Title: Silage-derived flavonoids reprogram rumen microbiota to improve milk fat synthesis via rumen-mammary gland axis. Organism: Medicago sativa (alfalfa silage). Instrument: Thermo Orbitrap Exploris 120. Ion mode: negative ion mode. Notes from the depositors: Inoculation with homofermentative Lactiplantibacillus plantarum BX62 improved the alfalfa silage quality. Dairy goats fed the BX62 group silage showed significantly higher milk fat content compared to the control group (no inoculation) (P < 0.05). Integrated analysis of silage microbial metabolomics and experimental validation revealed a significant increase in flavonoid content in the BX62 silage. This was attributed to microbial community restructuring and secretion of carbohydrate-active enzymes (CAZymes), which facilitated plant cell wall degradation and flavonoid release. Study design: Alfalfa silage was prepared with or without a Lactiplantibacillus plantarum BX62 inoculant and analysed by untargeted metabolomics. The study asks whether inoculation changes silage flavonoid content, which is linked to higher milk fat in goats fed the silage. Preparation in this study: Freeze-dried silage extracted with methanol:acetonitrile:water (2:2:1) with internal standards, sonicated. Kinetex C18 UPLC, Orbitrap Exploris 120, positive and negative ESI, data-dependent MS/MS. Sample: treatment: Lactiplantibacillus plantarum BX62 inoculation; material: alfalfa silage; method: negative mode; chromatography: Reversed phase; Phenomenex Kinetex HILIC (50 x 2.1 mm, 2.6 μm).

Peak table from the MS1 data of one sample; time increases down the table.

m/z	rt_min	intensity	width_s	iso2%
387.0469	2.75	1.0e6	2	-
597.2167	2.76	2.8e6	3	-
551.2481	2.76	2.5e6	2	-
330.0272	2.76	1.8e6	6	-
495.1849	2.76	1.4e6	3	-
442.1609	2.76	1.3e6	4	-
329.0683	2.76	1.0e6	3	-
293.0975	2.76	9.6e5	6	-
279.0519	2.76	2.0e6	11	-
506.2127	2.76	2.0e6	3	-
407.1446	2.76	1.9e6	7	-
237.0752	2.76	1.1e6	3	-
435.1639	2.76	1.0e6	3	-
405.1292	2.76	9.4e5	6	-
265.0705	2.77	4.3e6	5	-
261.1331	2.77	2.9e6	4	-
478.1527	2.77	1.8e6	5	-
337.0551	2.77	1.3e6	4	-
528.1974	2.77	1.3e6	3	-
703.2584	2.77	1.1e6	3	-
269.1494	2.77	1.0e6	10	-
173.0811	2.78	3.2e6	14	-
365.1442	2.78	2.8e6	4	-
685.3049	2.78	2.1e6	3	-
665.2437	2.78	1.9e6	6	-
396.1643	2.78	1.8e6	3	-
273.0140	2.78	1.4e6	8	-
269.0654	2.78	1.3e6	4	-
490.1692	2.78	1.2e6	3	-
350.1623	2.78	1.1e6	4	-
492.1315	2.78	1.1e6	4	-
279.0076	2.78	9.4e5	5	-
262.0707	2.78	3.0e6	5	-
551.1749	2.78	2.3e6	5	-
203.0916	2.78	2.1e6	5	-
247.0576	2.78	1.6e6	7	-
468.1486	2.78	1.0e6	4	-
441.1648	2.78	1.0e6	3	-
602.2065	2.78	9.9e5	3	-
527.2041	2.78	9.6e5	3	-
301.1642	2.79	8.0e6	3	-
305.0289	2.79	5.4e6	5	-
405.1900	2.79	3.6e6	3	-
338.1707	2.79	2.6e6	3	-
539.1646	2.79	1.8e6	3	-
232.1178	2.79	1.6e6	4	-
717.2376	2.79	1.1e6	3	-
512.1667	2.79	1.0e6	6	-
119.0496	2.79	4.0e6	5	-
247.1539	2.79	3.5e6	4	-
195.1017	2.79	3.2e6	4	-
353.0988	2.79	3.1e6	4	-
396.0287	2.79	2.5e6	3	-
339.1255	2.79	2.3e6	3	-
339.1028	2.79	1.8e6	3	-
367.1018	2.79	1.4e6	6	-
257.1018	2.79	1.3e6	5	-
253.0707	2.79	1.3e6	5	-
235.0600	2.79	1.3e6	3	-
72.9927	2.79	1.2e6	6	-
407.2058	2.79	1.1e6	3	-
391.1743	2.80	7.3e6	3	-
835.2635	2.80	2.1e6	6	-
622.1757	2.80	1.6e6	5	-
341.0862	2.81	6.4e6	9	-
203.1278	2.81	4.5e6	3	-
553.1541	2.81	2.9e6	3	-
306.1366	2.81	2.6e6	3	-
488.1178	2.81	2.6e6	6	-
378.1569	2.81	2.1e6	5	-
311.1123	2.81	1.4e6	3	-
917.3066	2.81	1.2e6	3	-
217.1070	2.81	3.5e6	3	-
259.1174	2.81	2.1e6	4	-
149.0601	2.81	1.7e6	3	-
579.1331	2.81	1.6e6	4	-
296.1125	2.81	1.3e6	5	-
189.1122	2.81	1.2e6	5	-
801.1846	2.81	1.2e6	3	-
737.2833	2.81	1.1e6	3	-
71.0220	2.81	9.9e5	5	-
413.1072	2.82	8.1e6	5	-
280.0814	2.82	4.3e6	5	-
227.0914	2.82	2.6e6	4	-
243.1589	2.82	2.0e6	3	-
605.2427	2.82	1.8e6	6	-
425.0836	2.82	1.3e6	5	-
587.1940	2.82	1.0e6	3	-
608.1600	2.82	9.8e5	5	-
609.1437	2.83	3.4e6	3	12
497.0681	2.83	1.2e6	3	-
193.9907	2.83	1.1e6	6	-
743.2015	2.83	1.1e6	3	-
467.1552	2.83	9.8e5	3	-
485.1678	2.83	9.7e5	5	-
317.0288	2.83	5.6e6	3	-
347.0392	2.83	5.0e6	3	-
233.1020	2.83	3.4e6	5	-
555.0757	2.83	2.7e6	3	-
71.0135	2.83	2.6e6	6	-
151.0393	2.83	2.5e6	3	-
585.0862	2.83	1.9e6	3	-
393.1293	2.83	1.4e6	5	-
434.1944	2.83	1.3e6	4	-
609.1797	2.83	1.2e6	8	-
133.0136	2.83	1.0e6	10	-
184.0971	2.83	1.0e6	11	-
115.0031	2.84	6.4e6	5	-
171.0654	2.84	4.0e6	3	-
368.1697	2.84	2.8e6	4	-
181.0498	2.84	2.0e6	3	-
653.2052	2.84	1.9e6	7	-
273.0871	2.84	1.5e6	5	-
636.1909	2.84	1.5e6	4	-
127.0759	2.84	1.2e6	3	-
336.9644	2.84	1.1e6	4	-
263.1487	2.85	5.0e6	4	-
279.1226	2.85	4.2e6	3	-
509.0915	2.85	3.6e6	4	-
685.1382	2.85	3.6e6	3	-
502.1332	2.85	2.5e6	4	-
137.0601	2.85	2.0e6	3	-
377.1340	2.85	1.9e6	3	-
179.0705	2.85	1.8e6	4	-
865.2734	2.85	1.7e6	7	-
615.1801	2.85	1.4e6	3	-
515.1646	2.85	1.3e6	6	-
391.0684	2.85	1.2e6	4	-
574.2120	2.85	1.2e6	3	-
989.1796	2.85	1.2e6	4	-
757.2895	2.85	1.1e6	3	-
543.1590	2.85	9.9e5	3	-
445.2060	2.85	4.6e6	3	-
387.1062	2.85	4.0e6	3	-
623.2314	2.85	3.6e6	3	-
697.2320	2.85	1.8e6	8	-
791.2365	2.85	1.6e6	3	-
629.2792	2.85	1.4e6	3	-
512.2015	2.85	1.2e6	3	-
657.2399	2.85	1.0e6	3	-
405.1533	2.85	1.0e6	4	-
666.3318	2.85	9.7e5	2	-
305.1127	2.86	6.5e6	3	-
281.1381	2.86	4.1e6	3	-
551.2478	2.86	3.3e6	2	-
421.1618	2.86	2.1e6	2	-
588.3003	2.86	2.1e6	3	-
807.2312	2.86	1.7e6	4	-
523.2375	2.86	1.5e6	3	-
333.1079	2.86	1.4e6	7	-
184.0759	2.86	1.2e6	4	-
448.1816	2.86	1.0e6	2	-
261.0426	2.86	1.0e6	3	-
317.1131	2.86	1.0e6	4	-
251.0549	2.86	7.9e6	4	-
297.0967	2.86	4.2e6	3	-
340.0778	2.86	3.9e6	3	-
451.1586	2.86	3.1e6	2	-
467.2017	2.86	2.4e6	3	-
480.1857	2.86	1.7e6	4	-
417.1538	2.86	1.4e6	4	-
611.2675	2.86	1.3e6	2	-
650.2796	2.86	9.6e5	2	-
227.1277	2.87	7.2e6	3	-
405.2223	2.87	6.2e6	4	-
436.0811	2.87	2.6e6	3	-
289.0008	2.87	1.8e6	4	-
737.1900	2.87	1.7e6	4	-
359.1341	2.87	1.6e6	3	-
735.2503	2.87	1.4e6	2	-
529.1827	2.87	1.4e6	3	-
433.1118	2.87	1.3e6	4	-
238.0840	2.87	1.2e6	4	-
873.1698	2.87	1.1e6	3	-
105.0188	2.87	1.0e6	6	-
203.1052	2.87	1.0e6	5	-
165.0740	2.87	9.7e5	8	-
209.0445	2.88	7.1e6	4	-
245.1382	2.88	6.7e6	4	-
352.0556	2.88	2.8e6	4	-
357.0958	2.88	2.5e6	4	-
277.1280	2.88	2.4e6	3	-
186.1125	2.88	2.3e6	3	-
421.5774	2.88	2.1e6	3	-
340.0605	2.88	2.0e6	3	-
389.1951	2.88	1.5e6	3	-
230.1387	2.88	1.4e6	3	-
309.0603	2.88	1.2e6	11	-
421.1477	2.88	6.5e6	2	-
419.1328	2.88	3.5e6	4	-
541.2058	2.88	1.9e6	3	-
681.1292	2.88	1.9e6	3	-
579.2063	2.88	1.8e6	3	-
274.1283	2.88	1.6e6	8	-
542.2112	2.88	1.4e6	3	-
513.1748	2.88	1.2e6	4	-
183.0653	2.88	1.1e6	2	-
421.0426	2.88	9.4e5	6	-
445.1116	2.89	4.5e6	3	-
639.1536	2.89	4.2e6	4	-
361.1270	2.89	3.3e6	2	-
247.1539	2.89	2.9e6	4	-
214.1075	2.89	1.7e6	3	-
415.1594	2.89	1.4e6	3	-
275.1484	2.89	1.3e6	3	-
143.0707	2.89	1.0e6	3	-
581.2577	2.89	9.8e5	2	-
355.1015	2.89	4.1e6	4	15
294.0968	2.89	3.5e6	5	-
136.0524	2.89	3.5e6	3	-
327.1219	2.89	2.1e6	3	-
340.1381	2.89	1.8e6	3	-
292.0819	2.89	1.6e6	10	-
799.3788	2.89	1.5e6	3	-
435.2011	2.89	9.6e5	1	-
325.0914	2.90	5.8e6	6	-
479.0810	2.90	5.8e6	4	-
350.1624	2.90	5.6e6	4	-
317.1017	2.90	3.8e6	3	-
389.1425	2.90	3.1e6	5	-
411.1192	2.90	2.2e6	3	-
627.2278	2.90	2.0e6	4	-
215.1276	2.90	2.0e6	6	-
327.1547	2.90	1.8e6	4	-
763.2786	2.90	1.8e6	3	-
521.1640	2.90	1.7e6	6	-
413.1195	2.90	1.7e6	3	-
261.1331	2.90	1.6e6	4	-
363.1287	2.90	1.4e6	4	-
663.2847	2.90	1.4e6	3	-
231.0419	2.90	1.3e6	3	-
611.2325	2.90	1.2e6	5	-
767.2876	2.90	1.1e6	3	-
333.1902	2.90	1.0e6	4	-
561.1799	2.90	9.5e5	4	-
419.2054	2.91	4.7e6	3	-
355.0780	2.91	1.5e6	2	-
705.2383	2.91	1.2e6	3	-
540.1954	2.91	1.2e6	3	-
704.1748	2.91	1.1e6	3	-
244.1179	2.91	3.7e6	4	-
417.1169	2.91	2.9e6	3	-
359.1233	2.91	1.7e6	3	-
592.2376	2.91	1.4e6	3	-
341.1013	2.91	1.3e6	3	-
763.2058	2.91	9.9e5	4	-
695.2541	2.92	6.6e6	3	9
233.1383	2.92	5.0e6	4	-
554.1751	2.92	1.6e6	5	-
492.1976	2.92	1.5e6	3	-
191.0343	2.92	1.5e6	3	-
613.3207	2.92	1.3e6	2	-
723.2268	2.92	1.2e6	3	-
361.1391	2.92	9.7e5	3	-
567.1336	2.92	7.4e6	4	7
555.2788	2.92	2.5e6	3	-
213.1121	2.92	2.3e6	3	-
452.1178	2.92	1.7e6	3	-
555.1835	2.92	1.5e6	4	-
510.1861	2.92	1.3e6	3	-
453.2237	2.92	1.3e6	2	-
505.1808	2.92	1.3e6	5	-
325.0556	2.92	1.1e6	9	-
302.1228	2.92	1.1e6	5	-
527.1534	2.93	7.3e6	3	37
313.1067	2.93	6.8e6	3	-
425.0989	2.93	6.0e6	3	24
343.1169	2.93	5.5e6	3	-
669.1998	2.93	3.4e6	4	-
325.1063	2.93	2.5e6	3	-
667.1491	2.93	2.4e6	3	-
477.2685	2.93	2.3e6	3	-
479.1533	2.93	1.8e6	4	-
779.2520	2.93	1.8e6	3	-
707.3367	2.93	9.6e5	3	-
307.0844	2.94	4.8e6	5	-
337.0914	2.94	4.6e6	8	-
241.1069	2.94	2.6e6	3	-
527.1285	2.94	2.6e6	5	-
707.1795	2.94	1.7e6	3	-
449.0947	2.94	1.3e6	4	-
607.1652	2.94	1.2e6	4	-
711.1646	2.94	6.6e6	3	-
679.2121	2.94	6.3e6	3	-
377.1588	2.94	3.6e6	4	-
378.1583	2.94	2.3e6	3	-
465.1411	2.94	1.5e6	4	-
364.1419	2.94	1.2e6	4	-
238.0709	2.94	1.1e6	6	-
665.1989	2.94	9.5e5	5	-
371.2170	2.95	3.2e6	3	-
601.2280	2.95	3.2e6	6	-
626.2219	2.95	3.0e6	3	-
359.1114	2.95	2.5e6	3	-
696.1588	2.95	1.6e6	4	-
681.2361	2.95	1.5e6	5	-
688.1608	2.95	1.4e6	3	-
691.2368	2.95	1.3e6	3	-
218.0811	2.95	1.3e6	5	-
935.2790	2.95	1.3e6	3	-
739.2574	2.95	1.2e6	4	-
208.0365	2.95	1.2e6	2	-
863.2584	2.95	1.0e6	4	-
677.1804	2.95	3.7e6	3	-
1033.7077	2.95	3.1e6	3	-
535.2181	2.95	2.9e6	2	-
415.1012	2.95	1.6e6	3	-
463.0864	2.95	1.4e6	3	-
236.9486	2.95	1.4e6	5	-
403.1011	2.95	1.2e6	4	-
301.1068	2.95	1.1e6	4	-
537.1228	2.96	7.9e6	4	-
639.1171	2.96	3.8e6	4	-
615.2068	2.96	3.0e6	5	-
634.2854	2.96	1.8e6	3	-
266.0656	2.96	1.2e6	4	-
493.1154	2.96	9.7e5	4	-
195.0290	2.97	3.9e6	3	-
461.1067	2.97	2.9e6	3	-
427.1125	2.97	2.5e6	4	-
336.0167	2.97	1.9e6	4	-
507.1963	2.97	1.6e6	3	-
281.1381	2.97	1.3e6	4	-
373.1270	2.97	1.2e6	4	-
435.1643	2.97	1.1e6	3	-
387.1067	2.97	7.4e6	3	-
389.0063	2.97	5.2e6	5	-
359.1481	2.97	4.0e6	3	-
1018.2005	2.97	2.9e6	3	-
677.2432	2.97	2.7e6	4	-
374.1220	2.97	2.7e6	4	-
288.1439	2.97	2.0e6	4	-
379.0653	2.97	1.7e6	3	-
454.2062	2.97	1.1e6	2	-
417.1533	2.97	1.0e6	3	-
299.0869	2.97	9.7e5	3	-
340.0780	2.98	5.3e6	4	-
540.1600	2.98	4.4e6	7	-
681.1642	2.98	4.0e6	4	-
264.1261	2.98	3.6e6	4	-
516.2217	2.98	2.6e6	3	-
554.2142	2.98	1.9e6	3	-
248.0915	2.98	1.1e6	4	-
484.2532	2.99	5.1e6	2	-
527.2836	2.99	2.8e6	2	-
305.0771	2.99	2.0e6	5	-
487.1700	2.99	1.9e6	5	-
543.1236	2.99	1.8e6	4	-
601.1525	2.99	1.5e6	5	-
172.0972	2.99	1.5e6	4	-
475.1341	2.99	1.5e6	4	-
859.2904	2.99	1.2e6	2	-
119.0497	2.99	1.2e6	4	-
559.2528	2.99	1.1e6	1	-
315.0983	2.99	1.1e6	2	-
316.1386	2.99	1.1e6	5	-
500.1405	2.99	1.0e6	3	-
261.0869	2.99	7.2e6	6	-
595.1659	2.99	4.0e6	5	-
548.2263	2.99	3.7e6	4	-
227.1278	2.99	2.9e6	7	-
201.1023	2.99	2.6e6	6	-
1003.6971	2.99	2.6e6	4	-
703.1334	2.99	2.5e6	5	-
570.2074	2.99	2.0e6	3	-
299.1597	2.99	2.0e6	4	-
288.1803	2.99	1.7e6	3	-
318.1364	2.99	1.7e6	3	-
242.1026	2.99	1.6e6	4	-
305.1593	2.99	1.4e6	7	-
205.1222	2.99	1.2e6	3	-
535.1806	2.99	1.1e6	3	-
445.2421	2.99	1.1e6	3	-
209.0809	2.99	1.1e6	5	-
599.1955	2.99	9.8e5	2	-
502.5986	3.00	4.4e6	7	-
431.0962	3.00	2.8e6	3	-
988.1905	3.00	2.2e6	4	-
494.1544	3.00	2.1e6	3	-
283.1302	3.00	1.7e6	4	-
225.0393	3.00	1.1e6	3	-
174.0551	3.00	9.9e5	3	-
231.0765	3.00	3.3e6	8	-
697.1961	3.00	3.1e6	4	-
321.1179	3.00	2.1e6	9	-
377.1805	3.00	2.0e6	6	-
361.0547	3.00	1.9e6	3	-
512.1643	3.00	1.7e6	4	-
307.1030	3.00	1.7e6	8	-
653.1699	3.00	1.5e6	4	-
346.1852	3.00	1.5e6	4	-
239.0547	3.00	1.4e6	5	-
873.1687	3.00	1.4e6	4	-
637.1748	3.00	1.3e6	7	-
561.2503	3.00	1.3e6	5	-
215.0816	3.00	1.2e6	5	-
647.1858	3.00	1.2e6	3	-
535.1439	3.00	1.1e6	3	-
437.0499	3.00	1.0e6	3	-
819.2316	3.01	6.5e6	4	-
